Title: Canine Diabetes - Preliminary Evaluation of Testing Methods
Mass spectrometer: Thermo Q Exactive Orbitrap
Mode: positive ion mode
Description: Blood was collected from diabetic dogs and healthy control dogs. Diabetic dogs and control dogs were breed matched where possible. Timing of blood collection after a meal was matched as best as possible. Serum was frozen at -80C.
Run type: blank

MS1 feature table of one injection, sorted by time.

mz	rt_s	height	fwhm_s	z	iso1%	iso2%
128.0818	985	1.8e5	1	-	-	-
160.9825	985	1.8e5	105	-	-	-
112.0865	985	1.3e5	2	-	-	-
92.0063	985	1.2e5	2	-	-	-
142.0974	985	9.6e4	1	-	-	-
153.1132	985	9.4e4	1	-	-	-
110.8970	985	7.9e4	1	-	-	-
130.0973	985	7.7e4	4	-	-	-
293.1547	985	7.0e4	5	-	-	-
93.5030	985	1.0e5	5	-	-	-
101.0598	985	7.5e4	2	-	-	-
114.5180	986	1.1e5	2	-	-	-
405.2624	986	8.6e4	5	-	-	-
91.0084	986	3.8e5	3	-	-	-
84.0576	986	9.2e4	2	-	-	-
295.2259	987	1.3e5	117	-	-	-
89.0081	987	3.7e5	4	-	-	-
103.0864	987	5.2e5	1	-	-	-
140.0817	987	2.3e5	1	-	-	-
87.0916	987	2.0e5	3	-	-	-
99.0917	987	1.2e5	1	-	-	-
123.0797	987	1.1e5	2	-	-	-
101.0345	987	1.0e5	2	-	-	-
149.0819	987	9.6e4	6	-	-	-
126.0660	987	8.0e4	2	-	-	-
153.1133	987	7.5e4	1	-	-	-
84.0576	987	9.9e4	3	-	-	-
112.0503	988	1.3e5	11	-	-	-
97.5144	988	1.4e5	9	-	-	-
92.0064	988	1.3e5	2	-	-	-
179.0699	988	6.8e4	3	-	-	-
128.1180	989	3.4e5	1	-	-	-
103.0864	989	2.6e5	1	-	-	-
126.1025	989	2.5e5	1	-	-	-
122.0710	989	2.0e5	1	-	-	-
128.0818	989	1.8e5	1	-	-	-
153.1132	989	1.0e5	1	-	-	-
70.9910	989	1.8e5	4	-	-	-
110.9888	989	3.3e5	7	-	-	-
92.0063	989	1.2e5	6	-	-	-
